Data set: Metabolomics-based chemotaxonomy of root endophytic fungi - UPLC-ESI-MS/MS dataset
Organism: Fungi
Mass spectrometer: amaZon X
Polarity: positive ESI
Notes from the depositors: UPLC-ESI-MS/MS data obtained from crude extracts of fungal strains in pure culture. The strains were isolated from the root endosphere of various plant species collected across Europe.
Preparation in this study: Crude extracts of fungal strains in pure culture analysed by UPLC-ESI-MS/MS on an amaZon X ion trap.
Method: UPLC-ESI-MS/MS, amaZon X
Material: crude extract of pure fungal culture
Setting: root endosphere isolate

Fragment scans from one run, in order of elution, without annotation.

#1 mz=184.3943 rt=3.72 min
{"peaks": {"124.111": 36, "128.062": 271, "129.102": 55, "142.108": 999, "166.060": 106}}

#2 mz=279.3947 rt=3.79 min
{"peaks": {"126.068": 785, "142.061": 999, "143.053": 87, "149.105": 33, "180.071": 129, "200.987": 44, "219.018": 126, "234.997": 74, "243.146": 33, "245.176": 64, "259.956": 34, "261.121": 108, "262.081": 89}}

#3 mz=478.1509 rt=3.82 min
{"peaks": {"259.022": 168, "341.193": 151, "365.123": 181, "394.022": 165, "396.090": 999, "400.092": 321, "415.202": 169, "416.107": 239, "419.087": 173, "420.982": 279, "424.024": 209, "424.728": 206, "432.068": 143, "432.917": 197, "444.917": 175, "447.996": 374, "448.683": 174, "449.718": 157, "459.064": 168, "460.007": 447, "460.929": 153, "461.816": 200}}

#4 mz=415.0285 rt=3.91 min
{"peaks": {"133.123": 999, "157.049": 154, "177.080": 385, "220.996": 166, "270.772": 156, "280.064": 673, "283.137": 210, "319.054": 186, "320.106": 254, "327.146": 418, "327.710": 201, "348.801": 146, "353.046": 197, "358.110": 192, "371.141": 686, "380.068": 163, "383.173": 185, "385.997": 161, "395.156": 178, "396.143": 262, "397.130": 740, "398.908": 174}}

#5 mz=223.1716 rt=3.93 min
{"peaks": {"108.895": 55, "109.090": 57, "111.106": 184, "122.024": 246, "138.050": 184, "140.053": 165, "142.091": 103, "162.033": 251, "163.048": 200, "165.994": 95, "168.064": 457, "174.959": 156, "177.159": 107, "178.049": 708, "178.995": 111, "180.959": 72, "185.239": 97, "200.777": 126, "204.042": 589, "205.021": 999, "206.098": 140, "207.086": 680}}

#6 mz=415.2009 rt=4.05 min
{"peaks": {"177.071": 334, "200.022": 430, "237.053": 269, "282.030": 394, "283.158": 381, "291.898": 845, "292.997": 317, "295.029": 318, "310.059": 348, "317.930": 647, "335.964": 282, "338.033": 429, "354.189": 265, "369.154": 358, "371.195": 999, "372.097": 540, "384.183": 289, "396.026": 746, "397.073": 576, "397.374": 562, "398.050": 586, "399.089": 722}}

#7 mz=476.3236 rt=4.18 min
{"peaks": {"238.103": 111, "240.104": 40, "262.182": 37, "316.157": 37, "323.092": 37, "371.197": 46, "412.193": 74, "413.133": 59, "413.956": 66, "415.047": 38, "429.047": 85, "430.164": 46, "432.528": 117, "439.933": 69, "442.139": 38, "457.000": 133, "458.049": 82, "458.870": 50, "459.226": 999, "460.228": 227, "461.150": 45, "472.773": 42}}

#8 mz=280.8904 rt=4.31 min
{"peaks": {"111.132": 200, "121.161": 160, "126.078": 555, "135.142": 166, "168.123": 179, "180.057": 999, "181.886": 186, "208.023": 247, "218.019": 230, "219.098": 354, "220.204": 249, "221.995": 271, "233.006": 346, "234.849": 218, "236.120": 164, "237.207": 161, "245.144": 161, "247.230": 713, "260.980": 834, "262.178": 374, "263.133": 676, "265.249": 560}}

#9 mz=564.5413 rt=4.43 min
{"peaks": {"309.142": 85, "393.033": 79, "394.027": 241, "395.051": 155, "395.989": 73, "459.971": 79, "462.081": 282, "477.120": 69, "478.057": 172, "479.060": 300, "480.075": 123, "506.055": 94, "519.035": 74, "527.084": 102, "528.166": 120, "529.124": 113, "530.072": 145, "545.110": 85, "546.118": 439, "547.236": 999, "548.045": 497, "548.281": 94}}

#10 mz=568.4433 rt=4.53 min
{"peaks": {"293.021": 254, "311.059": 163, "363.107": 112, "365.102": 98, "392.969": 241, "396.984": 271, "398.068": 321, "435.981": 270, "437.050": 250, "447.089": 84, "464.048": 643, "465.074": 202, "482.053": 85, "483.091": 109, "484.027": 101, "507.026": 95, "510.029": 233, "511.078": 237, "532.100": 308, "533.058": 192, "550.023": 999, "551.063": 387}}

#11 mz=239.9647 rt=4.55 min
{"peaks": {"109.059": 52, "126.079": 97, "138.047": 206, "142.064": 46, "155.135": 31, "156.058": 50, "166.080": 97, "178.100": 43, "179.146": 35, "180.111": 31, "194.109": 134, "195.066": 101, "197.106": 471, "198.111": 999, "205.064": 290, "206.000": 193, "212.114": 116, "213.071": 47, "220.069": 48, "221.060": 31, "222.064": 252, "223.071": 295}}

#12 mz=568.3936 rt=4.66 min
{"peaks": {"230.109": 999, "280.087": 102, "329.149": 274, "435.139": 118, "454.105": 117, "464.062": 151, "482.049": 103, "502.769": 197, "504.217": 135, "505.010": 114, "506.024": 226, "523.186": 206, "524.014": 105, "529.379": 100, "532.084": 248, "533.171": 117, "549.020": 167, "549.264": 99, "550.067": 423, "550.781": 135, "551.119": 202, "552.023": 109}}

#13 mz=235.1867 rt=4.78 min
{"peaks": {"131.053": 40, "133.178": 73, "147.100": 47, "173.076": 56, "175.083": 186, "177.124": 84, "178.084": 40, "179.999": 48, "188.959": 56, "189.809": 36, "191.050": 999, "192.023": 187, "196.884": 38, "207.071": 125, "215.126": 42, "217.053": 351, "217.206": 48, "218.127": 31}}

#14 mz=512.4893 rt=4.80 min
{"peaks": {"380.163": 583, "381.135": 96, "406.190": 35, "407.142": 35, "423.114": 46, "424.171": 999, "425.221": 305, "426.165": 57, "450.179": 138, "451.202": 71, "452.178": 40, "453.125": 66, "468.165": 86, "482.912": 36, "483.887": 36, "492.957": 39, "494.169": 285, "495.119": 88, "495.306": 74}}

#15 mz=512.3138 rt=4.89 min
{"peaks": {"380.152": 214, "424.177": 622, "425.219": 273, "426.133": 44, "450.175": 120, "452.209": 72, "453.169": 999, "454.147": 294, "455.161": 409, "468.192": 40, "493.173": 124, "494.165": 222, "495.118": 82}}

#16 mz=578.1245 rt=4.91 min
{"peaks": {"455.200": 89, "456.257": 62, "457.188": 152, "458.181": 65, "513.238": 140, "514.147": 134, "514.379": 40, "514.719": 59, "515.192": 999, "516.196": 321, "559.083": 39}}

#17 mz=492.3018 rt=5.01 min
{"peaks": {"138.118": 234, "252.104": 302, "252.269": 66, "253.107": 89, "288.975": 46, "302.052": 37, "337.013": 429, "338.030": 36, "354.976": 913, "356.051": 223, "356.990": 204, "366.987": 999, "368.043": 203, "369.010": 322, "374.155": 37, "428.056": 61, "430.035": 43, "473.025": 98, "474.017": 86, "474.959": 38}}

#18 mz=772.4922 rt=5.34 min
{"peaks": {"347.906": 58, "368.944": 43, "434.085": 142, "434.960": 83, "437.089": 134, "447.031": 381, "448.010": 69, "532.088": 313, "533.038": 333, "534.018": 84, "673.038": 398, "673.727": 78, "674.097": 67, "685.295": 218, "686.007": 999, "686.670": 70, "687.077": 453, "688.042": 67, "731.371": 63, "752.836": 44, "753.162": 82, "754.047": 53}}

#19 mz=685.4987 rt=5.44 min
{"peaks": {"419.153": 39, "421.148": 39, "446.042": 34, "455.234": 60, "525.197": 36, "613.240": 158, "614.321": 52, "615.222": 999, "616.178": 268, "617.272": 45}}

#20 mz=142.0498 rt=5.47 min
{"peaks": {"124.053": 999, "125.205": 112}}

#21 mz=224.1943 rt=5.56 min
{"peaks": {"105.106": 36, "109.083": 44, "111.059": 461, "121.155": 90, "123.066": 148, "137.103": 48, "139.091": 188, "141.954": 38, "163.128": 473, "164.195": 41, "180.120": 999, "181.104": 949, "182.108": 33, "205.051": 105}}

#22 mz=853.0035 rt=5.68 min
{"peaks": {"398.355": 389, "399.338": 223, "706.433": 888, "707.454": 999, "708.430": 555}}

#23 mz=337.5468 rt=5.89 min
{"peaks": {"255.038": 75, "273.042": 263, "274.027": 39, "276.977": 132, "279.027": 36, "283.034": 33, "301.040": 174, "302.058": 999, "303.063": 166, "304.980": 329, "306.017": 70, "307.015": 32, "321.989": 616, "323.020": 170, "323.967": 161}}

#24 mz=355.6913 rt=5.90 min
{"peaks": {"273.026": 205, "284.067": 71, "301.135": 31, "302.049": 999, "303.041": 138, "304.944": 50}}

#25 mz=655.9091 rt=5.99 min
{"peaks": {"335.025": 60, "559.022": 40, "587.981": 83, "589.040": 92, "589.957": 49, "590.960": 54, "591.999": 36, "601.983": 39, "602.955": 48, "603.969": 64, "604.999": 36, "610.974": 55, "619.033": 999, "619.990": 371, "620.996": 328, "622.026": 93, "622.960": 46, "623.966": 39, "636.982": 49, "639.922": 44}}

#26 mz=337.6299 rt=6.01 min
{"peaks": {"255.041": 39, "273.034": 217, "274.024": 40, "277.016": 83, "278.981": 52, "291.033": 42, "301.084": 108, "302.045": 999, "303.052": 89, "304.945": 193, "305.972": 37, "306.906": 33, "321.964": 387, "322.964": 62, "324.014": 142}}

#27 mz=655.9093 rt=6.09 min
{"peaks": {"335.009": 90, "587.044": 47, "588.040": 118, "589.041": 98, "589.981": 71, "591.018": 63, "593.070": 32, "601.993": 77, "603.041": 41, "603.981": 78, "605.013": 45, "611.016": 44, "619.027": 999, "620.011": 372, "621.004": 298, "621.983": 109, "622.946": 56, "623.938": 54, "624.932": 48, "636.972": 50, "638.913": 34, "639.959": 33}}

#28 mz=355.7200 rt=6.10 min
{"peaks": {"273.060": 171, "274.064": 51, "284.006": 42, "301.042": 46, "302.043": 999, "303.007": 162, "304.978": 42}}

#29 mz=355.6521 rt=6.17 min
{"peaks": {"273.059": 151, "274.114": 59, "284.024": 69, "301.062": 64, "302.022": 999, "303.002": 161, "304.970": 30, "322.012": 43}}

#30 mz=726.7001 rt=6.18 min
{"peaks": {"657.174": 233, "664.898": 213, "665.831": 148, "666.877": 272, "667.873": 127, "682.861": 134, "683.898": 123, "684.853": 271, "690.967": 142, "691.922": 153, "692.891": 634, "693.863": 548, "694.861": 999, "695.907": 352, "707.933": 312, "708.909": 566, "709.914": 663, "710.928": 584, "711.885": 224, "712.889": 434, "713.857": 186, "724.932": 110}}

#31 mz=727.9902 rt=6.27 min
{"peaks": {"582.943": 141, "657.207": 36, "666.918": 57, "691.029": 45, "692.831": 57, "693.839": 52, "694.914": 130, "695.868": 83, "696.879": 75, "708.021": 38, "708.920": 147, "709.961": 142, "710.890": 167, "711.898": 103, "712.857": 86, "713.856": 49, "714.915": 31, "725.905": 999}}

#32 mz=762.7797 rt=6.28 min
{"peaks": {"363.078": 183, "614.919": 133, "658.014": 156, "676.877": 135, "695.948": 162, "697.868": 146, "712.969": 135, "713.956": 195, "715.871": 185, "725.147": 297, "726.083": 185, "726.982": 156, "729.914": 271, "730.938": 303, "731.906": 999, "732.921": 409, "733.883": 417, "734.921": 149, "743.200": 877, "744.108": 534, "744.984": 331, "745.964": 254}}

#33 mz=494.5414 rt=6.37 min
{"peaks": {"142.048": 127, "240.091": 999, "241.120": 153, "476.263": 38}}

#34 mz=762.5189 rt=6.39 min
{"peaks": {"657.965": 154, "669.077": 557, "670.035": 144, "684.976": 472, "686.011": 172, "693.918": 185, "699.869": 141, "711.951": 236, "713.941": 205, "715.848": 264, "717.951": 173, "729.883": 387, "730.935": 319, "731.924": 999, "733.006": 680, "733.891": 480, "742.894": 154, "743.182": 151, "743.806": 161, "745.919": 409, "759.951": 240, "760.943": 149}}

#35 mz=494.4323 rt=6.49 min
{"peaks": {"142.058": 102, "233.130": 36, "240.088": 999, "241.110": 109, "348.992": 41, "354.092": 40, "362.035": 38, "397.106": 57, "398.077": 55, "416.081": 52, "449.099": 39, "451.921": 105, "457.258": 73, "459.170": 46, "460.251": 42, "461.163": 117, "473.314": 33, "474.083": 37, "475.143": 377, "476.164": 177, "477.162": 260, "478.023": 49}}

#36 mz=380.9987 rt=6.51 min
{"peaks": {"142.110": 195, "171.136": 259, "207.045": 204, "235.046": 825, "238.075": 203, "239.069": 243, "245.110": 331, "249.038": 245, "251.075": 189, "253.041": 643, "291.013": 172, "309.055": 270, "322.134": 176, "327.093": 431, "335.109": 175, "343.084": 353, "345.071": 707, "347.024": 195, "361.113": 999, "362.184": 901, "363.141": 597, "364.147": 252}}

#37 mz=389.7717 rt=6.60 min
{"peaks": {"307.019": 160, "308.016": 65, "309.044": 46, "335.005": 40, "335.988": 999, "336.980": 169, "337.989": 207, "338.990": 57}}

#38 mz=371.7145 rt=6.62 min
{"peaks": {"307.028": 282, "308.041": 62, "309.017": 83, "335.037": 185, "336.012": 999, "337.001": 182, "337.982": 283, "338.928": 73, "340.951": 52, "355.934": 329, "356.936": 57, "357.918": 314}}

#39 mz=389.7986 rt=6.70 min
{"peaks": {"307.015": 163, "308.036": 64, "309.028": 38, "334.990": 33, "336.001": 999, "337.010": 198, "337.976": 259, "338.924": 35}}

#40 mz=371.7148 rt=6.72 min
{"peaks": {"307.009": 302, "308.011": 56, "308.990": 124, "335.013": 178, "336.004": 999, "336.972": 204, "337.981": 271, "338.845": 40, "340.923": 70, "355.020": 36, "355.907": 227, "356.945": 85, "357.935": 280}}

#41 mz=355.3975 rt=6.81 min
{"peaks": {"207.020": 35, "245.096": 35, "273.045": 147, "274.061": 55, "284.053": 49, "301.086": 31, "302.044": 999, "303.043": 188, "304.954": 38, "337.016": 34}}

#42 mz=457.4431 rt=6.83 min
{"peaks": {"271.145": 61, "289.151": 49, "297.140": 39, "315.175": 60, "319.219": 184, "320.261": 45, "333.145": 71, "343.156": 51, "361.166": 47, "385.232": 76, "397.219": 48, "399.121": 57, "403.257": 215, "404.253": 102, "412.339": 40, "421.243": 336, "422.263": 97, "437.274": 115, "438.231": 72, "439.246": 999, "440.229": 340, "441.238": 48}}

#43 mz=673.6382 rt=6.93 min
{"peaks": {"637.061": 999, "638.010": 426, "639.016": 411, "655.008": 901, "656.005": 296, "657.007": 197}}

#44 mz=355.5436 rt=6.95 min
{"peaks": {"245.042": 51, "273.053": 215, "273.992": 77, "284.010": 32, "301.037": 43, "302.027": 999, "303.030": 196, "304.955": 41, "335.968": 68, "336.988": 187, "337.955": 54, "339.116": 54}}

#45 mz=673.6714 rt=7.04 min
{"peaks": {"301.050": 61, "601.106": 34, "611.042": 51, "619.061": 34, "637.033": 999, "638.053": 459, "639.038": 381, "655.014": 942, "655.988": 271, "656.988": 205}}

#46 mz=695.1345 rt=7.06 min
{"peaks": {"397.099": 204, "415.124": 545, "445.135": 239, "446.107": 149, "463.075": 330, "597.060": 206, "616.017": 189, "618.037": 519, "619.037": 144, "620.019": 148, "627.053": 419, "628.059": 174, "645.033": 999, "646.073": 416, "647.045": 158, "649.031": 407, "649.980": 141, "650.997": 158, "675.019": 401, "676.072": 200, "676.962": 201, "678.115": 150}}

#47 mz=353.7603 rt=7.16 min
{"peaks": {"302.043": 38, "309.048": 43, "317.038": 296, "318.036": 57, "320.995": 54, "335.028": 280, "336.039": 43, "336.982": 999, "337.963": 104, "339.922": 40}}

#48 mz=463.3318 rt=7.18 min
{"peaks": {"232.090": 37, "312.075": 107, "340.052": 162, "341.097": 41, "353.125": 179, "354.102": 60, "369.045": 37, "387.077": 35, "397.090": 999, "398.100": 280, "399.104": 64, "401.079": 35, "415.061": 712, "416.081": 205, "444.177": 36, "445.077": 119, "446.050": 36}}

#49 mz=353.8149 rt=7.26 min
{"peaks": {"273.082": 95, "274.030": 31, "289.049": 68, "302.046": 506, "307.052": 44, "309.063": 112, "317.053": 808, "318.014": 163, "320.988": 138, "321.951": 56, "322.956": 47, "335.001": 870, "336.015": 166, "337.000": 999, "337.951": 237, "339.931": 95}}

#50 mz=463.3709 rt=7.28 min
{"peaks": {"280.039": 55, "321.053": 37, "339.025": 43, "340.102": 53, "353.127": 39, "397.128": 261, "398.119": 76, "415.127": 193, "416.122": 64, "421.061": 999, "433.007": 40, "443.263": 145, "444.270": 67, "445.215": 71, "447.011": 39}}

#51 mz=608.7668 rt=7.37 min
{"peaks": {"337.091": 88, "355.088": 132, "357.030": 49, "405.078": 45, "407.083": 40, "544.119": 39, "545.109": 57, "547.134": 66, "554.105": 37, "555.143": 66, "562.141": 95, "563.121": 101, "564.101": 68, "565.141": 59, "572.184": 56, "573.100": 792, "574.068": 315, "575.085": 339, "590.127": 999, "591.075": 522, "592.042": 445, "593.037": 104}}

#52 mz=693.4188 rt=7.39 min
{"peaks": {"346.113": 165, "353.081": 165, "397.070": 726, "415.085": 822, "416.087": 225, "445.094": 437, "445.981": 159, "463.114": 255, "562.014": 148, "579.012": 249, "580.130": 245, "627.091": 359, "629.054": 999, "645.110": 435, "646.044": 215, "647.062": 256, "648.959": 302, "650.917": 165, "663.154": 171, "674.098": 432, "675.026": 768, "676.025": 816}}

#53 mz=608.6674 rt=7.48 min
{"peaks": {"302.051": 37, "336.987": 51, "354.985": 111, "405.095": 74, "405.989": 39, "407.064": 93, "544.112": 47, "545.113": 102, "546.156": 56, "547.104": 78, "562.125": 55, "563.090": 192, "564.063": 68, "565.080": 59, "572.151": 37, "573.081": 757, "574.048": 248, "575.036": 316, "590.111": 999, "591.067": 655, "592.111": 503, "593.096": 89}}

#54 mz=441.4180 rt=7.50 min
{"peaks": {"227.103": 119, "243.117": 88, "281.185": 100, "289.191": 128, "291.179": 256, "299.117": 291, "307.122": 95, "309.199": 108, "317.098": 89, "325.233": 110, "335.133": 165, "353.177": 117, "363.255": 111, "387.195": 296, "388.216": 106, "405.276": 794, "406.269": 223, "407.257": 110, "422.264": 102, "423.257": 999, "424.242": 250, "425.242": 319}}

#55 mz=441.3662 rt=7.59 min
{"peaks": {"265.128": 80, "281.181": 79, "283.147": 79, "291.159": 126, "299.162": 113, "307.132": 73, "309.165": 72, "317.137": 99, "325.201": 83, "327.201": 79, "333.150": 73, "335.167": 117, "351.169": 70, "387.212": 89, "395.269": 118, "403.240": 121, "405.236": 433, "406.301": 121, "421.250": 572, "422.268": 264, "423.262": 999, "424.215": 243}}

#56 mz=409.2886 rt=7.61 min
{"peaks": {"203.128": 115, "205.041": 735, "241.132": 183, "282.169": 123, "283.149": 171, "284.218": 199, "293.112": 118, "295.161": 184, "310.058": 200, "312.027": 114, "320.166": 191, "321.136": 172, "324.172": 298, "337.168": 204, "338.202": 270, "339.246": 145, "378.010": 129, "380.206": 127, "389.256": 197, "390.236": 852, "391.246": 999, "392.139": 302}}

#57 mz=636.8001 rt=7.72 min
{"peaks": {"337.028": 179, "338.052": 30, "339.090": 30, "583.130": 57, "585.182": 66, "600.216": 252, "601.151": 999, "602.111": 432, "603.099": 638, "618.125": 773, "619.058": 272, "620.061": 207, "620.892": 42}}

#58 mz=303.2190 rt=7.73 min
{"peaks": {"243.027": 359, "244.063": 98, "271.027": 999, "272.005": 184, "287.989": 482, "288.970": 98}}

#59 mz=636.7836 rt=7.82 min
{"peaks": {"337.022": 160, "583.098": 82, "584.148": 43, "585.108": 50, "600.174": 183, "601.151": 999, "602.095": 464, "603.098": 559, "618.143": 813, "619.061": 292, "619.526": 58, "619.770": 55, "620.104": 175, "620.792": 59}}

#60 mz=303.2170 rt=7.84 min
{"peaks": {"172.002": 164, "174.051": 42, "185.928": 59, "191.106": 44, "243.052": 446, "243.968": 44, "244.110": 36, "257.060": 57, "270.997": 999, "272.037": 215, "275.130": 37, "283.158": 151, "284.114": 450, "285.143": 135, "286.110": 212, "287.025": 36, "288.022": 592, "288.990": 76}}

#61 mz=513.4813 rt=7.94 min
{"peaks": {"186.024": 42, "327.235": 76, "341.072": 416, "342.139": 71, "345.187": 154, "346.177": 51, "353.172": 55, "357.140": 59, "371.109": 999, "372.065": 185, "373.114": 45, "411.235": 65, "423.243": 91, "429.116": 313, "465.206": 162, "466.171": 45, "483.198": 261, "484.143": 72, "485.306": 53, "495.185": 276, "496.224": 99, "497.269": 74}}

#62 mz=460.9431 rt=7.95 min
{"peaks": {"142.068": 121, "240.112": 999, "241.119": 157, "281.134": 118, "283.122": 56, "299.168": 103, "301.130": 45, "311.165": 126, "317.143": 128, "323.166": 62, "335.167": 49, "353.143": 70, "395.260": 43, "405.271": 114, "407.282": 57, "423.266": 239, "424.254": 106, "425.197": 164, "441.249": 493, "442.294": 180, "443.171": 626, "444.208": 156}}

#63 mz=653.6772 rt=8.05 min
{"peaks": {"271.069": 95, "299.038": 511, "300.003": 41, "337.005": 47, "609.015": 420, "610.059": 138, "610.998": 167, "634.995": 999, "635.966": 351, "636.967": 370}}
